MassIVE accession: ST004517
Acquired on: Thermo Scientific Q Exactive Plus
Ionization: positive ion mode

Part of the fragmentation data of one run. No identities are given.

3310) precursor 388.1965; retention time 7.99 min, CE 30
strong (>30%): 89.0600 116.0709 70.0656 193.0495 371.2203 103.0391 86.0968 184.1730 98.0599 260.1008

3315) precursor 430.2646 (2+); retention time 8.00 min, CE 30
strong (>30%): 89.0598 133.0860 87.0441 103.0390 73.0289
medium (5-30%): 103.0753 430.2650 177.1122 88.0758 131.0700

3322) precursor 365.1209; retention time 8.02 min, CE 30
strong (>30%): 365.1207
weak (<5%): 89.0597 101.0593 133.0856 291.1744 84.0807 229.1499 73.0289

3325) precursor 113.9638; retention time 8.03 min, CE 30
strong (>30%): 68.1408 97.4262
medium (5-30%): 58.9678 67.6412 75.3351 54.1174 99.3415 67.0598

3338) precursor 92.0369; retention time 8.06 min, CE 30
strong (>30%): 68.3275 52.0186
medium (5-30%): 89.0021 62.3065 53.1314 54.2524 69.8491 59.9474

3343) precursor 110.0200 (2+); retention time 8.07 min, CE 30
strong (>30%): 69.6220 97.4239 126.7559 144.3825 113.1071 124.8723 168.9787 71.3190 50.8178

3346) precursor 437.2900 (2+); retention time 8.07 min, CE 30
strong (>30%): 89.0597 133.0857 87.0441
medium (5-30%): 828.5135 811.4850 103.0389 177.1123 829.5147 180.1016 73.0288

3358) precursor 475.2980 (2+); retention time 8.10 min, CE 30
strong (>30%): 87.0441 89.0597 133.0858
medium (5-30%): 457.7806 177.1124 73.0288 458.2889 131.0701 221.1381 86.0967

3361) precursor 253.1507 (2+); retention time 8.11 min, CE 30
strong (>30%): 85.0285 98.9841 284.1855 83.0857 122.0267 148.5962 55.0547
medium (5-30%): 95.0854 105.0004 81.0700

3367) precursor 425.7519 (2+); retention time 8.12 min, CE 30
strong (>30%): 89.0597 133.0858
medium (5-30%): 417.2390 613.3414 657.3682 177.1122 210.1162 701.3939 569.3086 417.7408

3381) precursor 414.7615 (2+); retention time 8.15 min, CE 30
strong (>30%): 89.0597 133.0857
medium (5-30%): 177.1119 87.0441 221.1384 103.0388 73.0288 80.0547 102.0674 199.1250

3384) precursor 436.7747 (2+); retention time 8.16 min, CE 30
strong (>30%): 89.0597 133.0857
medium (5-30%): 177.1118 87.0440 103.0389 73.0288 199.1249 221.1381 80.0547 102.0676

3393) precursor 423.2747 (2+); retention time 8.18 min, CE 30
strong (>30%): 89.0597 133.0858 406.2482
medium (5-30%): 177.1121 73.0288 406.7503 221.1385 87.0441 414.7619 80.0547

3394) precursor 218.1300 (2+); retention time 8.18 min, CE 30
strong (>30%): 85.0285 86.9900 68.5101 58.9956 314.2319 194.9700 272.1855 97.4265
medium (5-30%): 105.0001 166.9877

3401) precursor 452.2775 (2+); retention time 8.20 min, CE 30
strong (>30%): 89.0597 103.0389 133.0857 87.0441
medium (5-30%): 177.1119 73.0288 68.1083 131.0699 434.7575 426.2457

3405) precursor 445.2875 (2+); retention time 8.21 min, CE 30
strong (>30%): 89.0597 133.0858
medium (5-30%): 428.2616 177.1121 436.7747 73.0289 221.1385 80.0547 87.0441 102.0675

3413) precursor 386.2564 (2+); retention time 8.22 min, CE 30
strong (>30%): 89.0597 133.0858 340.2097 177.1122
medium (5-30%): 73.0287 221.1382 369.2297 80.0546 193.0493 102.0674

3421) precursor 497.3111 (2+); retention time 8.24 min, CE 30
strong (>30%): 87.0441 89.0597 133.0858
medium (5-30%): 479.7928 73.0288 131.0703 177.1124 250.6582 480.2948 272.6702

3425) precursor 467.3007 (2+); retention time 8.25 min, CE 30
strong (>30%): 89.0597 133.0858
medium (5-30%): 428.2622 177.1120 87.0441 436.7741 73.0288 80.0546 221.1387 199.1253

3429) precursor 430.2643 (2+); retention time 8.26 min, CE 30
strong (>30%): 89.0597 103.0388 133.0857 87.0441
medium (5-30%): 305.1241 303.1699 177.1119 180.1017 73.0288 421.7514

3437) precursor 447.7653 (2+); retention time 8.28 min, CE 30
strong (>30%): 89.0597 133.0858
medium (5-30%): 439.2536 657.3651 701.3890 177.1125 439.7538 745.4188 87.0439 67.8958

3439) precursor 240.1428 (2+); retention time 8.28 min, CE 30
strong (>30%): 85.0286 86.9900 358.2586 58.9956 105.0004 302.1962 57.0705
medium (5-30%): 162.1128 60.0814 288.1802

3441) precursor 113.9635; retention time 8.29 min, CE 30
strong (>30%): 68.1954 97.4219 97.4283
medium (5-30%): 93.5856 91.4886 52.2522 56.3453 63.0132 56.7215

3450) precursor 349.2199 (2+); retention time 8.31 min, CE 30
strong (>30%): 89.0597 73.0288 133.0859 318.1961 68.0563
medium (5-30%): 177.1120 318.6986 221.1385 97.4272 87.0442

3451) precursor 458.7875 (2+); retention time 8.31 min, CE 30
strong (>30%): 89.0598 133.0858 180.1018 303.1703 73.0289
medium (5-30%): 87.0441 177.1122 101.0597 221.1385 103.0390

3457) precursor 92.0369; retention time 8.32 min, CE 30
strong (>30%): 89.0020 52.0188 68.9672 59.9310

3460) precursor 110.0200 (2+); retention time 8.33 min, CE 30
strong (>30%): 68.1198 97.4277 97.4214 68.1159
medium (5-30%): 104.3297 58.8689 102.2952 123.6223 79.3771 52.9259

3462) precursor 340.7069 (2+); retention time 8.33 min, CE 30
strong (>30%): 73.0288 89.0597 133.0858
medium (5-30%): 177.1120 80.0546 199.1252 318.1964 221.1390 87.0443 102.0676

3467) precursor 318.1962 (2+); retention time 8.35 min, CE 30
strong (>30%): 89.0597 133.0858
medium (5-30%): 73.0288 80.0547 177.1122 102.0674 301.1547 87.0442 159.0912 155.0994

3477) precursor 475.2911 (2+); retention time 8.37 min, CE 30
strong (>30%): 229.1548 70.0656
medium (5-30%): 120.0807 89.0598 72.0812 103.0389 219.1490 87.0442 133.0858 230.1577

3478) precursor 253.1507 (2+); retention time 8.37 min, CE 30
strong (>30%): 98.9841 85.0285 68.1810
medium (5-30%): 95.0855 162.6123 69.0703 81.0701 122.0268 384.2755 155.6046

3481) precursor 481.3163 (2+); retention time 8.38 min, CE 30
strong (>30%): 89.0598 133.0858 87.0441
medium (5-30%): 916.5698 177.1120 472.8050 899.5459 103.0389 917.5660 73.0288

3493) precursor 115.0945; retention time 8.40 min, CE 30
strong (>30%): 77.9542 72.7687 53.8499 54.4837

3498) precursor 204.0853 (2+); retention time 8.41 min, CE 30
strong (>30%): 272.1278 159.5615
medium (5-30%): 181.0825 244.1333 273.1324 136.5677 67.9920 160.0633 166.0076 138.0911

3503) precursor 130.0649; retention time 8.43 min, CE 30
strong (>30%): 68.1890 97.4276 97.4215
medium (5-30%): 59.0832 85.4112 84.3964 53.1431

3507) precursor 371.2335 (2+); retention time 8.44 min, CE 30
strong (>30%): 73.0288 89.0597 133.0857 340.2094
medium (5-30%): 177.1119 147.0652 101.0597 340.7106 129.0546 68.0404

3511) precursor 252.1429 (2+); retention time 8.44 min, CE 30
strong (>30%): 88.0393 85.0286
medium (5-30%): 81.0701 416.2462 98.9841 95.0855 162.1127 60.0813 169.1043 67.0548

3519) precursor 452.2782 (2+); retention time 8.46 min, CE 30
strong (>30%): 89.0597 103.0388 133.0858 87.0441
medium (5-30%): 177.1118 443.7650 73.0288 221.1378 131.0700 80.0546

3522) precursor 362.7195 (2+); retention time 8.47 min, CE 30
strong (>30%): 73.0288 89.0597 133.0858
medium (5-30%): 177.1119 340.2088 199.1256 221.1383 87.0441 80.0546 155.0991

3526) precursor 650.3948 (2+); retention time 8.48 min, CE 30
strong (>30%): 133.0857 650.3950 633.3690 177.1115
medium (5-30%): 633.8699 239.1471 641.8810 283.1759 131.0703 371.2268

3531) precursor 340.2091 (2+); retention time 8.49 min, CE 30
strong (>30%): 89.0597 133.0858
medium (5-30%): 73.0288 177.1120 80.0546 59.0498 102.0675 67.9825 87.0441 58.0419

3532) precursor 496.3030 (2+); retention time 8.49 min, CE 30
strong (>30%): 89.0597 133.0858 103.0388 87.0440
medium (5-30%): 478.7851 221.1384 177.1117 131.0700 470.2707 73.0286

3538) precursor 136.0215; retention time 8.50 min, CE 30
strong (>30%): 67.9956 136.0212
medium (5-30%): 97.4277 97.4212 101.4612 85.7945 80.4534 62.2497 52.0971 120.5071

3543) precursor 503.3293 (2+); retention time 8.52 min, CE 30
strong (>30%): 89.0597 133.0857
medium (5-30%): 87.0441 960.5916 177.1121 494.8171 961.5929 73.0288 943.5667 103.0389

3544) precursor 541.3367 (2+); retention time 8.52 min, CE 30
strong (>30%): 87.0441 89.0597 133.0857
medium (5-30%): 177.1117 523.8210 228.6429 131.0703 250.6571 524.3181 514.8153

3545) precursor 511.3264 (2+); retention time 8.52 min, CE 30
strong (>30%): 89.0597 133.0858
medium (5-30%): 87.0441 177.1118 480.8011 472.2882 73.0289 481.3044 221.1382 80.0546

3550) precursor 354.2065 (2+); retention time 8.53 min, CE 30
strong (>30%): 89.0597 73.0289 133.0859
medium (5-30%): 68.1244 80.0548 102.0672 177.1119 87.0442 59.0497 124.0805

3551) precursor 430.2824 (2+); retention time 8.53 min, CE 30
strong (>30%): 89.0597 133.0857 193.0495 237.0754 73.0288
medium (5-30%): 177.1118 80.0548 87.0441 243.1521 102.0674

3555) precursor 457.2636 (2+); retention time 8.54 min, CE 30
strong (>30%): 89.0597 103.0388 133.0858 87.0441 73.0288 177.1120
medium (5-30%): 199.1252 80.0546 102.0675 221.1383

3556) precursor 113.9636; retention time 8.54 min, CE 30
strong (>30%): 69.1339 69.1306 97.4222 53.2681 53.1804 98.6598 99.8765 85.0481 50.0379 91.6927

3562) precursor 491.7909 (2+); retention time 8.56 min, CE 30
strong (>30%): 89.0596 133.0859 237.0752 87.0440
medium (5-30%): 99.5597 97.4259 701.3951 745.4174 193.0494 177.1112

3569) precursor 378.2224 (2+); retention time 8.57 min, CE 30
strong (>30%): 73.0289 89.0597 67.9974 133.0859 103.0752 87.0442 59.0497
medium (5-30%): 103.0388 360.7048 338.1931

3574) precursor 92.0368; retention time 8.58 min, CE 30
strong (>30%): 67.9875 67.9836 89.0019
medium (5-30%): 52.0187

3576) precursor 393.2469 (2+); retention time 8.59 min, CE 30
strong (>30%): 73.0288 89.0597 133.0857 362.2219
medium (5-30%): 177.1123 68.0153 80.0548 87.0441 362.7232 221.1386

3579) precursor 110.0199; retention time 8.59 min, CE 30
strong (>30%): 69.6228 63.0138 74.7929 55.4393 65.1337

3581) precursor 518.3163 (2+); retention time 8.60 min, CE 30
strong (>30%): 89.0598 103.0389 133.0859 87.0441
medium (5-30%): 177.1120 221.1384 500.7999 73.0290 501.2967 147.0650

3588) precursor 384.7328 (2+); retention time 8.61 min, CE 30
strong (>30%): 89.0598 73.0289 133.0858
medium (5-30%): 177.1123 80.0547 221.1384 67.9252 362.2214 87.0442 101.0598

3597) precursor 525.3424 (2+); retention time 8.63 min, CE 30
strong (>30%): 89.0597 133.0858
medium (5-30%): 87.0441 1004.6213 177.1121 516.8298 525.3476 1005.6257 103.0389 987.5942

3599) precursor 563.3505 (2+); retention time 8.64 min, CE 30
strong (>30%): 87.0441 89.0597 133.0857
medium (5-30%): 177.1116 545.8331 563.3526 131.0699 250.6575 536.8248 102.0675

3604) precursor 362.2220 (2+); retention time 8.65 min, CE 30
strong (>30%): 89.0597 133.0858 73.0288
medium (5-30%): 177.1122 80.0547 102.0674 68.0366 59.0497 221.1382 87.0441

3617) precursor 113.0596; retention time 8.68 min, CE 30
strong (>30%): 67.9709 97.4264 67.9669
medium (5-30%): 93.3809 99.5843 57.2413

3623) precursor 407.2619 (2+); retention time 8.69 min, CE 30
strong (>30%): 73.0288 89.0597 67.9588 373.1263 133.0858 355.1171
medium (5-30%): 97.4225 768.4604 87.0441 177.1120

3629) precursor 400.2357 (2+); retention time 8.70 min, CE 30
strong (>30%): 73.0289 89.0598 133.0858 87.0442
medium (5-30%): 103.0387 382.7162 59.0498 68.0491 177.1121 103.0755

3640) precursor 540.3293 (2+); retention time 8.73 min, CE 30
strong (>30%): 89.0598 103.0389 133.0859 87.0442
medium (5-30%): 177.1123 522.8096 131.0705 147.0650 221.1389 523.3089

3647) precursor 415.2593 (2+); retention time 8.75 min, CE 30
strong (>30%): 73.0289 89.0598 133.0858 384.2360
medium (5-30%): 177.1123 392.7482 87.0442 384.7385 221.1383 102.0679

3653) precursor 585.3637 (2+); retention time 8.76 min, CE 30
strong (>30%): 87.0442 89.0598 133.0859
medium (5-30%): 567.8452 177.1120 585.3722 131.0700 558.8399 228.6431 250.6563

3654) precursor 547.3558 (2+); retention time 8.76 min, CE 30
strong (>30%): 89.0598 133.0859
medium (5-30%): 87.0442 1048.6476 177.1122 538.8434 1049.6517 547.3585 221.1394 103.0389

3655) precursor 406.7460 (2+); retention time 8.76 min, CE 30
strong (>30%): 73.0289 89.0598 133.0859
medium (5-30%): 177.1121 199.1252 80.0547 87.0440 384.2341 221.1383 282.1331

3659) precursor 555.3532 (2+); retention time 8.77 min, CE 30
strong (>30%): 89.0598 133.0859
medium (5-30%): 177.1122 87.0442 524.8278 221.1388 80.0548 243.1723 546.8403 525.3284

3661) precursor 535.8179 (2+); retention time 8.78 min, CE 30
strong (>30%): 89.0597 133.0859
medium (5-30%): 177.1123 833.4719 527.3040 87.0443 254.1423 789.4467 232.1304 877.4928

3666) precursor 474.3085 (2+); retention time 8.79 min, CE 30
strong (>30%): 89.0598 237.0758 133.0858
medium (5-30%): 193.0495 177.1122 73.0289 87.0442 221.1383 80.0547 102.0674

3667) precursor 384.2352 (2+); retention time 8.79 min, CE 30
strong (>30%): 89.0598 133.0859 73.0289
medium (5-30%): 177.1120 80.0546 87.0442 59.0497 199.1255 221.1382 155.0992

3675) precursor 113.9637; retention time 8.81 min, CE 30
strong (>30%): 97.4259 68.2381 68.2340 69.3257 101.3903 63.1938
medium (5-30%): 51.0035 54.7564

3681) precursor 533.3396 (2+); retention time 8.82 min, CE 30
strong (>30%): 89.0597 133.0857
medium (5-30%): 177.1120 524.8268 87.0441 221.1384 516.3135 525.3284 80.0546 102.0674

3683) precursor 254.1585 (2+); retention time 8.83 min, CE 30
strong (>30%): 85.0285 69.0704 386.2896 105.0005 86.9899 58.9954 67.9181 55.0548 258.1702 97.4234

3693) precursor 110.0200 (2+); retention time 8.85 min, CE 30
strong (>30%): 68.2363 68.2404 97.4269
medium (5-30%): 61.7825 95.7940 219.2955 78.9023

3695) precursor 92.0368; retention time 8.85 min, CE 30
strong (>30%): 67.8681 52.0187
medium (5-30%): 89.0020 54.8254

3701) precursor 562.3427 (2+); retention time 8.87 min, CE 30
strong (>30%): 89.0597 103.0388 133.0858 87.0441
medium (5-30%): 177.1120 544.8243 562.3462 147.0651 221.1385 131.0701

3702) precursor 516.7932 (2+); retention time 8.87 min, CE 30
strong (>30%): 89.0597 103.0389 133.0858 87.0441
medium (5-30%): 177.1121 73.0288 131.0703 147.0653 103.0753 191.0909

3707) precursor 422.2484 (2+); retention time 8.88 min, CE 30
strong (>30%): 73.0288 89.0597 87.0441 103.0388 133.0858
medium (5-30%): 404.7304 59.0497 103.0752 382.2193 67.8667

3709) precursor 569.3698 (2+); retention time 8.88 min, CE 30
strong (>30%): 89.0597 133.0858
medium (5-30%): 87.0441 177.1120 1092.6753 560.8580 569.3721 221.1385 1093.6722 103.0390

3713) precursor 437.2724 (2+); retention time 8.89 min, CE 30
strong (>30%): 73.0288 89.0597 133.0857
medium (5-30%): 406.2474 177.1122 414.7616 221.1384 87.0440 406.7478 102.0674

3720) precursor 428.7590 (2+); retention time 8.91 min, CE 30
strong (>30%): 73.0288 89.0597 133.0858
medium (5-30%): 177.1120 87.0441 80.0547 199.1253 221.1384 101.0598 102.0676

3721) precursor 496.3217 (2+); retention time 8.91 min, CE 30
strong (>30%): 89.0597 184.0732 133.0858
medium (5-30%): 177.1119 73.0289 104.1068 221.1379 87.0441 102.0675 80.0548

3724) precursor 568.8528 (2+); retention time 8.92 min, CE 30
strong (>30%): 89.0598 133.0859
medium (5-30%): 177.1121 87.0442 221.1386 80.0547 199.1252 103.0389 102.0675 229.6521

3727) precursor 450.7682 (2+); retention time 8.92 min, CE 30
strong (>30%): 187.1074 686.4355 72.0811 86.0965
medium (5-30%): 180.1019 215.1024 573.3505 687.4332 303.1698 73.0289

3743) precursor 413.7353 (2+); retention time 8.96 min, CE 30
strong (>30%): 73.0289 89.0598 133.0860 87.0442
medium (5-30%): 103.0389 177.1122 59.0497 97.4239 221.1390 80.0548

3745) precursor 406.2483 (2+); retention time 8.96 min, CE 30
strong (>30%): 89.0598 133.0859 73.0289 177.1121
medium (5-30%): 80.0548 102.0676 87.0442 199.1252 221.1383 276.0696

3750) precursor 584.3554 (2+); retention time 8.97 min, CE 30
strong (>30%): 89.0597 133.0857 103.0388 87.0441
medium (5-30%): 177.1120 566.8364 584.3578 221.1387 147.0650 229.6517

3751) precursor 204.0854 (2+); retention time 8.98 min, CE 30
strong (>30%): 143.5484
medium (5-30%): 164.0616 144.0500 129.5509 181.0822 152.5538
weak (<5%): 74.0063 164.5632 69.0703 218.0269

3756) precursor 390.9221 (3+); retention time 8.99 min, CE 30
strong (>30%): 149.0233
medium (5-30%): 167.0338 89.0597 133.0858 177.1120 221.1384 199.1252
weak (<5%): 87.0441 243.1511 102.0674

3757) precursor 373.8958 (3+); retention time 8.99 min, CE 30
strong (>30%): 89.0597 133.0857 177.1120
medium (5-30%): 102.0674 80.0546 87.0440 155.0984 146.0938 124.0803 221.1385

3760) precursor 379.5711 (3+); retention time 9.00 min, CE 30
strong (>30%): 89.0597 133.0858 177.1119
medium (5-30%): 102.0674 80.0547 221.1387 87.0441 155.0987 199.1244 124.0807

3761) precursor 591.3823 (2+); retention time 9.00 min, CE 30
strong (>30%): 89.0598 133.0859
medium (5-30%): 177.1122 87.0441 343.1653 221.1387 103.0390 582.8679 1136.6980 243.1514

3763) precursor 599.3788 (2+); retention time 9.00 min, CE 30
strong (>30%): 89.0598 133.0859
medium (5-30%): 177.1122 590.8670 87.0441 221.1384 599.3840 591.3686 102.0675 251.6650

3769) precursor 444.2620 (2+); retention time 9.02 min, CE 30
strong (>30%): 73.0288 89.0597 87.0441 103.0388 133.0858
medium (5-30%): 426.7436 177.1122 103.0752 427.2443 131.0702

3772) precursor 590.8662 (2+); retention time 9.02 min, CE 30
strong (>30%): 89.0597 133.0858
medium (5-30%): 177.1120 87.0441 221.1385 343.1657 199.1251 229.6521 103.0390 102.0674

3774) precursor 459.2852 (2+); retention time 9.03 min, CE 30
strong (>30%): 73.0288 89.0597 133.0858
medium (5-30%): 428.2612 177.1120 180.1017 436.7755 87.0442 67.8689 428.7633

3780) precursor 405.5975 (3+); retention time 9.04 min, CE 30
strong (>30%): 89.0598 133.0858 177.1120
medium (5-30%): 221.1386 87.0442 199.1251 243.1520 102.0676 155.0991 124.0806

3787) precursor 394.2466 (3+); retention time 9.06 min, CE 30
strong (>30%): 89.0598 133.0858 177.1121
medium (5-30%): 102.0675 221.1388 199.1255 87.0442 155.0992 124.0807 146.0939

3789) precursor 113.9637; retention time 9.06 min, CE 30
strong (>30%): 52.1574 66.1358 108.6823 79.1316 85.0625 70.8267 77.2641 69.7817

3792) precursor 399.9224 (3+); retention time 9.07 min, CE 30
strong (>30%): 89.0598 133.0859 177.1121
medium (5-30%): 221.1384 102.0675 87.0442 199.1255 124.0809 155.0992 243.1517

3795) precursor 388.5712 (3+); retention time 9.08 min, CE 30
strong (>30%): 89.0597 133.0857 177.1119
medium (5-30%): 102.0675 87.0440 124.0807 155.0989 199.1252 221.1379 146.0934

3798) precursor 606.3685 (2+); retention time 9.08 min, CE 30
strong (>30%): 89.0597 103.0389 133.0858 87.0441
medium (5-30%): 588.8505 606.3714 177.1122 147.0651 221.1385 229.6515

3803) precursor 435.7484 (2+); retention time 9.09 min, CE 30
strong (>30%): 73.0288 89.0597 133.0859
medium (5-30%): 87.0441 103.0388 177.1119 221.1382 80.0547 102.0676 131.0702

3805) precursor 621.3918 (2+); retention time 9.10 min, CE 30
strong (>30%): 89.0597 133.0857
medium (5-30%): 177.1120 612.8783 87.0441 621.3887 221.1386 102.0675 613.3835 590.8654

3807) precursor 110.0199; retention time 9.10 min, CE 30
strong (>30%): 68.0960 97.4273
medium (5-30%): 97.4215 93.9956 79.5753

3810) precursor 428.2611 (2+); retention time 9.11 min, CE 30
strong (>30%): 89.0597 133.0858 73.0288
medium (5-30%): 177.1120 87.0441 80.0546 199.1249 221.1385 102.0674 155.0987

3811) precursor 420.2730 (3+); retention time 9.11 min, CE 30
strong (>30%): 89.0598 133.0858 177.1121
medium (5-30%): 221.1381 102.0675 87.0441 199.1253 155.0990 408.9229 243.1518

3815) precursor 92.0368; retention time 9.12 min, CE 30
strong (>30%): 52.0187 89.0017 74.0568 56.9765

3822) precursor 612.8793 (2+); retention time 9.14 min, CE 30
strong (>30%): 89.0597 133.0858
medium (5-30%): 177.1120 87.0442 221.1385 199.1253 243.1513 102.0676 229.6517 124.0808

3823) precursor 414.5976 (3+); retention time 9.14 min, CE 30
strong (>30%): 89.0597 133.0858 177.1120
medium (5-30%): 199.1251 87.0441 221.1384 102.0674 155.0990 243.1515 124.0810

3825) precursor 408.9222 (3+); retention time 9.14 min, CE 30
strong (>30%): 89.0597 133.0858 177.1121
medium (5-30%): 102.0675 352.2233 87.0442 221.1385 199.1251 155.0991 124.0808

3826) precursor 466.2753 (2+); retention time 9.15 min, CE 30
strong (>30%): 73.0288 89.0597 87.0441 103.0388 133.0858
medium (5-30%): 448.7558 180.1015 103.0752 177.1123 449.2600

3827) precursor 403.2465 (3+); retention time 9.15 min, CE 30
strong (>30%): 89.0597 133.0858 177.1119
medium (5-30%): 102.0674 87.0441 155.0989 124.0805 199.1250 221.1384 283.1747

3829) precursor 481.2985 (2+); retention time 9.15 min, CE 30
strong (>30%): 73.0288 89.0597 133.0858
medium (5-30%): 177.1120 450.2754 458.7871 87.0441 221.1382 102.0675 459.2870

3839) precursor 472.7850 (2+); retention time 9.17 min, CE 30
strong (>30%): 73.0289 89.0598 133.0858
medium (5-30%): 120.0808 177.1143 86.0966 87.0442 221.1388 67.8403 70.0657

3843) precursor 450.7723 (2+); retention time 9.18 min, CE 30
strong (>30%): 89.0598 73.0289 133.0858
medium (5-30%): 177.1122 180.1021 87.0442 67.8234 303.1707 117.0547 199.1253
